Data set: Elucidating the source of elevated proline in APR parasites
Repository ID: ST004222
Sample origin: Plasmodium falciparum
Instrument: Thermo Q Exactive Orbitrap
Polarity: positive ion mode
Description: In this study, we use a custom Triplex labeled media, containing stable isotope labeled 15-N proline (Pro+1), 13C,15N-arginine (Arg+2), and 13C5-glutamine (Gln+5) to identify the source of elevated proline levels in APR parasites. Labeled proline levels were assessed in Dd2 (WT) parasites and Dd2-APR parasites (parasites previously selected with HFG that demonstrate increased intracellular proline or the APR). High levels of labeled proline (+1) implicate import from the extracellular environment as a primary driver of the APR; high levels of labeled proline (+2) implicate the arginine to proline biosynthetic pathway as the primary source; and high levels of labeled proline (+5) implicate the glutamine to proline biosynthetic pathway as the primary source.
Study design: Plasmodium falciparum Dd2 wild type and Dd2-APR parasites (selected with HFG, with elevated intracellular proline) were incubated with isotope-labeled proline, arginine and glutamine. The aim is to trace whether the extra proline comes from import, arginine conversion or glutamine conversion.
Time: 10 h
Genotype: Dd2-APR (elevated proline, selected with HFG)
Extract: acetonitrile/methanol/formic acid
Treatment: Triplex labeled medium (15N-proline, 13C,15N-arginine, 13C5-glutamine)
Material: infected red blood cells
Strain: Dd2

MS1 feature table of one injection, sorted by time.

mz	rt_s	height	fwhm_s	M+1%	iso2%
313.119	114	3.2e5	3	-	-
335.223	114	3.1e5	3	-	-
223.133	114	2.9e5	8	-	-
217.108	114	2.8e5	5	-	-
269.139	114	2.8e5	5	-	-
159.117	114	2.8e5	3	-	-
207.102	114	2.8e5	3	-	-
299.150	114	2.8e5	11	-	-
299.259	114	2.7e5	2	-	-
342.338	114	2.6e5	4	-	-
125.060	114	2.5e5	5	-	-
207.175	114	2.4e5	3	-	-
221.118	114	2.4e5	6	-	-
701.577	114	2.4e5	2	-	-
284.122	114	2.3e5	2	-	-
114.092	114	2.3e5	9	-	-
180.102	114	2.3e5	4	-	-
510.347	114	2.2e5	3	-	-
584.475	114	2.2e5	1	-	-
285.134	114	2.1e5	5	-	-
302.103	114	2.1e5	6	-	-
319.228	114	2.1e5	3	-	-
252.196	114	2.0e5	3	-	-
219.139	114	1.9e5	6	-	-
288.254	114	1.8e5	2	-	-
333.145	114	1.4e6	3	26	-
627.536	114	1.3e6	4	45	24
212.165	114	1.2e6	3	-	-
121.101	114	1.1e6	3	-	-
123.081	114	1.0e6	9	-	-
198.077	114	1.0e6	5	-	-
256.117	114	1.0e6	4	-	-
597.489	114	9.3e5	4	51	-
181.027	114	7.9e5	7	-	-
198.149	114	7.8e5	4	-	-
200.165	114	7.8e5	4	-	-
623.505	114	7.3e5	3	46	-
147.117	114	6.9e5	3	-	-
212.092	114	6.6e5	6	-	-
653.552	114	6.6e5	3	49	-
215.165	114	6.5e5	3	-	-
183.102	114	6.4e5	9	-	-
401.161	114	6.3e5	3	-	-
149.133	114	6.2e5	3	-	-
242.176	114	5.9e5	3	-	-
172.134	114	5.7e5	11	-	-
163.149	114	5.5e5	4	-	-
129.091	114	5.2e5	3	-	-
227.212	114	5.2e5	2	-	-
169.086	114	5.1e5	9	-	-
210.186	114	5.0e5	3	-	-
151.076	114	4.9e5	8	-	-
337.275	114	4.8e5	4	-	-
125.096	114	4.7e5	5	-	-
165.091	114	4.5e5	10	-	-
165.128	114	4.5e5	3	-	-
341.306	114	4.4e5	5	-	-
139.076	114	4.2e5	4	-	-
243.160	114	4.1e5	4	-	-
83.085	114	3.9e5	4	-	-
109.065	114	3.9e5	6	-	-
183.138	114	3.8e5	4	-	-
286.275	114	3.5e5	3	-	-
199.170	114	3.1e5	4	-	-
185.118	114	3.0e5	10	-	-
317.114	114	3.0e5	2	-	-
167.071	114	2.9e5	5	-	-
191.107	114	2.8e5	7	-	-
111.117	114	2.8e5	3	-	-
649.520	114	2.8e5	3	-	-
181.086	114	2.7e5	9	-	-
283.154	114	2.7e5	5	-	-
259.155	114	2.7e5	3	-	-
230.103	114	2.6e5	5	-	-
142.123	114	2.6e5	8	-	-
285.170	114	2.6e5	3	-	-
282.207	114	2.6e5	1	-	-
257.139	114	2.5e5	7	-	-
271.155	114	2.4e5	6	-	-
365.321	114	2.3e5	2	-	-
257.175	114	2.2e5	6	-	-
397.383	114	2.2e5	2	-	-
389.135	114	2.2e5	4	-	-
335.259	114	2.1e5	3	-	-
113.096	114	2.1e5	4	-	-
258.243	114	2.0e5	3	-	-
263.238	114	1.9e5	2	-	-
141.091	114	5.5e5	5	-	-
186.149	114	4.0e5	5	-	-
99.081	114	3.9e5	9	-	-
579.527	114	3.7e5	4	-	-
107.071	114	3.4e5	9	-	-
143.107	114	3.3e5	3	-	-
137.133	114	3.3e5	4	-	-
730.169	114	2.9e5	3	-	-
229.108	114	2.7e5	4	-	-
131.086	114	2.6e5	5	-	-
184.134	114	2.6e5	2	-	-
587.505	114	2.6e5	2	-	-
265.144	114	2.6e5	5	-	-
185.081	114	2.4e5	6	-	-
137.060	114	2.4e5	4	-	-
93.070	114	2.3e5	4	-	-
182.082	114	2.0e5	3	-	-
77.038	115	8.3e5	3	-	-
574.493	115	3.8e5	5	-	-
195.102	115	3.4e5	9	-	-
592.540	115	2.0e5	3	-	-
244.082	115	2.4e5	8	-	-
155.071	115	2.2e5	5	-	-
203.092	115	2.2e5	6	-	-
95.049	115	1.7e5	12	-	-
83.060	116	9.5e5	7	-	-
573.489	116	8.0e5	5	-	-
239.149	116	7.1e5	12	-	-
589.520	116	5.8e5	4	46	-
170.118	116	3.8e5	7	-	-
262.181	116	3.6e5	7	-	-
340.294	116	3.1e5	4	-	-
207.160	116	3.0e5	9	-	-
241.108	116	1.9e5	2	-	-
591.536	116	5.2e5	3	-	-
550.630	116	4.7e5	6	41	-
140.071	116	2.4e5	6	-	-
170.027	116	2.1e5	12	-	-
165.076	116	2.0e5	9	-	-
225.124	116	2.0e5	4	-	-
172.112	116	1.9e5	4	-	-
283.176	116	4.1e5	10	-	-
130.159	116	2.4e5	6	-	-
212.075	117	3.6e5	9	-	-
230.140	117	2.6e5	7	-	-
210.059	117	3.3e5	12	-	-
228.069	117	2.4e5	13	-	-
214.080	117	2.0e5	6	-	-
88.076	117	2.8e5	51	-	-
647.197	117	2.7e5	6	47	-
214.174	118	2.1e5	3	-	-
214.100	118	1.8e5	2	-	-
450.049	118	2.0e5	7	-	-
499.058	119	3.6e5	9	-	-
501.055	119	3.2e5	5	-	-
497.061	119	2.8e5	6	-	-
285.048	119	2.7e5	9	-	-
186.222	119	1.9e5	7	-	-
287.045	119	1.9e5	7	-	-
393.051	119	1.8e5	8	-	-
140.107	119	1.2e6	15	11	-
446.055	119	6.4e5	11	-	-
179.041	119	3.4e5	8	-	-
80.948	119	3.4e5	11	-	-
342.045	119	3.1e5	11	-	-
442.061	119	2.5e5	9	-	-
391.054	119	2.4e5	10	-	-
283.050	119	1.8e5	7	-	-
338.051	119	8.3e5	12	-	-
340.048	119	6.9e5	8	-	-
444.058	120	5.4e5	8	-	-
177.044	120	3.3e5	11	-	-
336.054	120	4.2e5	12	-	-
448.052	120	3.8e5	8	-	-
570.173	120	2.3e5	17	47	-
123.092	124	4.2e5	54	-	-
77.038	128	1.9e5	1	-	-
125.091	130	7.4e5	17	-	-
118.066	131	8.1e5	1	-	-
144.983	131	6.7e5	2	-	-
146.981	131	3.0e5	2	-	-
399.252	131	3.6e5	16	-	-
77.038	132	1.8e5	2	-	-
113.071	132	9.3e5	2	-	-
81.045	132	6.2e5	1	-	-
111.020	132	4.7e5	5	-	-
74.352	132	4.1e5	3	-	-
664.139	132	2.1e5	7	-	-
112.018	133	2.3e5	6	-	-
184.986	134	7.1e5	12	5	39
139.988	134	7.3e5	12	-	-
141.984	134	3.0e5	11	-	-
140.996	134	2.0e5	9	-	-
111.020	135	5.0e5	2	-	-
301.119	135	1.2e6	5	17	-
256.228	135	8.5e5	2	18	-
109.101	135	5.9e5	3	9	-
74.352	135	5.3e5	3	-	-
242.212	135	4.2e5	3	14	-
229.180	135	4.0e5	2	18	-
254.212	135	2.4e5	2	12	-
333.145	135	2.3e5	6	32	-
616.568	135	1.7e5	3	-	-
95.086	136	5.3e5	2	-	-
250.178	136	2.6e5	2	-	-
133.101	136	2.4e5	2	-	-
324.290	136	2.4e5	2	28	-
77.038	136	2.1e5	5	-	-
179.144	136	7.9e5	2	13	-
161.133	136	5.7e5	2	12	-
151.149	136	2.6e5	2	-	-
98.060	136	2.2e5	6	-	-
314.306	136	2.1e5	2	26	-
81.070	136	2.1e5	2	-	-
115.076	136	1.8e5	3	-	-
137.096	136	1.7e5	4	-	-
197.154	136	8.7e5	2	16	-
207.160	136	3.2e5	5	-	-
215.165	136	3.1e5	3	-	-
373.286	136	3.1e5	2	23	-
209.154	136	1.7e5	3	-	-
244.191	137	1.1e6	2	14	-
74.352	137	7.1e5	1	-	-
200.165	137	4.9e5	3	11	-
677.137	137	1.8e5	25	17	-
183.139	137	1.8e5	3	-	-
616.329	137	1.8e5	5	-	-
212.165	137	3.9e5	22	16	-
279.094	138	2.9e5	3	27	-
674.137	138	1.2e6	27	-	-
74.352	138	7.8e5	1	-	-
697.213	139	3.0e5	29	-	-
212.092	139	1.7e5	10	-	-
630.174	139	2.0e5	5	-	-
198.149	140	2.1e5	6	-	-
74.351	140	2.7e5	1	-	-
74.352	140	9.1e5	2	-	-
616.136	141	3.5e5	13	-	-
616.110	142	1.7e5	2	-	-
74.352	143	9.7e5	3	-	-
72.460	143	4.5e5	16	-	-
154.042	143	3.7e5	10	-	-
74.463	143	3.7e5	9	-	-
615.780	143	3.6e5	7	-	-
616.338	143	3.0e5	12	37	-
74.574	143	3.0e5	9	-	-
571.176	143	1.7e5	6	-	-
118.066	143	7.5e5	2	-	-
155.107	143	3.1e5	13	-	-
77.038	144	2.1e5	7	-	-
172.134	144	4.5e5	13	-	-
74.463	144	3.5e5	1	-	-
684.200	144	1.8e5	9	-	-
616.580	145	3.5e5	8	-	-
118.066	145	8.2e5	2	-	-
630.197	146	1.3e6	14	41	-
616.567	146	2.9e5	3	-	-
616.351	146	2.6e5	5	-	-
688.178	146	2.1e5	24	-	-
616.592	147	2.1e5	3	-	-
616.004	147	2.0e5	2	-	-
74.574	147	3.0e5	6	-	-
615.784	148	3.4e5	2	-	-
74.352	148	9.8e5	9	-	-
683.198	148	5.1e5	10	-	-
666.176	148	3.5e5	10	-	-
70.240	148	2.8e5	17	-	-
77.038	148	2.1e5	4	-	-
74.463	148	3.7e5	7	-	-
616.581	148	3.6e5	2	42	-
702.137	148	2.3e5	16	-	-
665.145	149	2.7e5	22	-	-
650.137	149	2.1e5	10	-	-
150.068	150	2.0e5	17	-	-
676.134	150	4.1e5	27	-	-
77.038	150	2.3e5	5	-	-
690.134	150	2.0e5	8	35	-
216.196	151	6.4e5	10	-	-
669.137	151	8.8e5	16	-	-
170.118	151	2.2e5	9	-	-
616.326	152	1.7e5	3	-	-
671.150	152	4.0e5	16	-	-
70.240	152	2.8e5	10	-	-
687.174	153	5.3e5	26	-	-
361.140	153	3.0e5	11	-	-
686.179	153	5.6e5	24	-	-
74.352	154	9.3e5	1	-	-
125.091	154	7.3e5	52	-	-
77.038	155	2.5e5	4	-	-
72.460	155	5.3e5	5	-	-
675.139	155	4.9e5	27	-	-
72.682	155	1.8e5	2	-	-
669.153	155	1.3e6	23	-	-
616.110	156	2.8e5	3	40	-
72.572	156	2.3e5	11	-	-
72.682	157	1.7e5	1	-	-
74.463	158	5.9e5	7	-	-
72.682	158	2.0e5	9	-	-
616.567	159	7.7e5	9	-	-
72.460	159	7.4e5	2	-	-
77.038	159	2.4e5	3	-	-
154.042	160	8.5e5	7	-	-
72.460	160	8.2e5	1	-	-
74.574	160	5.8e5	18	-	-
659.212	160	2.9e5	13	-	-
72.348	160	2.0e5	4	-	-
673.184	161	1.1e6	23	-	-
72.459	161	2.2e5	9	-	-
668.722	161	1.8e5	6	114	-
615.776	161	8.2e5	9	-	-
72.460	161	8.0e5	2	-	-
74.685	161	2.2e5	3	-	-
167.293	161	2.0e5	23	24	-
70.240	161	1.9e5	4	-	-
74.463	162	6.6e5	7	-	-
656.158	162	5.8e5	14	-	-
681.165	162	4.1e5	15	-	-
72.572	162	2.9e5	5	-	-
601.152	162	1.9e5	4	-	-
602.158	162	1.9e5	8	-	-
72.682	162	2.4e5	6	-	-
633.204	162	2.1e5	14	-	-
655.211	162	2.3e5	7	-	-
154.293	162	3.4e5	19	-	-
70.240	162	1.9e5	2	-	-
72.348	163	2.4e5	3	-	-
649.150	163	3.2e5	10	-	-
72.460	163	7.1e5	1	-	-
617.339	163	2.6e5	7	-	-
648.168	164	8.9e5	21	-	-
668.188	164	9.0e5	21	-	-
154.042	164	7.6e5	12	-	-
72.572	164	2.8e5	4	-	-
74.685	164	2.2e5	2	-	-
650.159	165	1.1e6	21	-	-
649.175	165	7.8e5	16	-	-
666.175	165	7.0e5	13	-	-
72.460	165	6.9e5	2	-	-
616.110	165	4.3e5	10	39	-
617.353	165	2.2e5	2	-	-
72.682	165	2.2e5	5	-	-
619.164	165	8.4e5	16	-	-
616.220	165	8.4e5	18	36	-
646.150	165	4.3e5	14	-	-
615.999	165	3.9e5	3	-	-
77.038	165	2.4e5	5	-	-
613.259	165	1.8e5	3	-	-
74.685	166	1.9e5	4	-	-
686.143	166	7.1e5	15	-	-
656.132	166	7.0e5	18	-	-
159.031	166	2.5e5	6	-	-
615.788	166	6.4e5	3	42	-
616.338	166	5.5e5	2	-	-
616.591	166	5.5e5	8	-	-
647.159	166	3.9e5	14	-	-
635.160	166	3.3e5	16	-	-
672.128	166	1.9e5	12	-	-
616.355	167	3.6e5	4	-	-
620.168	167	4.1e5	13	-	-
657.132	167	3.3e5	14	-	-
664.162	167	3.1e5	19	-	-
654.131	167	7.9e5	9	-	-
702.135	167	6.5e5	14	-	-
74.463	167	5.9e5	6	-	-
674.186	167	2.1e5	12	-	-
678.175	167	3.8e5	39	-	-
650.181	168	2.2e5	13	-	-
616.003	169	2.5e5	2	58	-
77.038	169	2.5e5	4	-	-
636.166	169	3.0e5	19	-	-
72.572	169	2.3e5	9	-	-
72.460	169	5.8e5	3	-	-
615.764	169	3.2e5	3	-	-
687.145	169	2.7e5	13	48	-
612.254	170	4.8e5	19	-	-
462.351	170	3.9e5	2	-	-
77.038	170	1.9e5	1	-	-
663.152	170	1.8e5	13	-	-
701.143	170	8.3e5	18	-	-
677.170	170	4.9e5	10	-	-
616.246	170	3.3e5	9	40	-
72.682	170	1.9e5	6	-	-
679.179	170	1.7e5	5	-	-
611.251	170	1.2e6	21	-	-
70.240	170	2.7e5	7	-	-
717.138	171	2.9e5	16	-	-
734.144	171	2.1e5	12	-	-
703.139	171	3.6e5	20	-	-
728.136	171	3.2e5	19	-	-
557.159	171	3.5e5	2	-	-
683.135	172	2.8e5	22	-	-
462.351	172	2.9e5	1	-	-
170.097	172	2.1e5	2	-	-
713.146	172	2.0e5	7	-	-
716.134	172	5.2e5	17	-	-
627.248	172	4.1e5	16	48	-
616.018	172	3.9e5	7	-	-
70.240	172	3.3e5	2	-	-
643.242	172	2.2e5	14	45	-
74.125	172	2.1e5	5	-	-
74.237	172	1.9e5	2	-	-
74.574	173	3.6e5	6	-	-
77.038	173	2.5e5	2	-	-
615.764	173	2.8e5	2	-	-
617.573	173	1.7e5	4	-	-
616.568	174	4.0e5	2	-	-
655.135	174	2.4e5	4	-	-
616.770	174	1.8e5	2	-	-
74.237	174	1.8e5	1	-	-
74.125	175	2.4e5	1	-	-
77.038	175	2.3e5	3	-	-
687.174	175	7.3e5	12	-	-
630.178	175	7.3e5	14	-	-
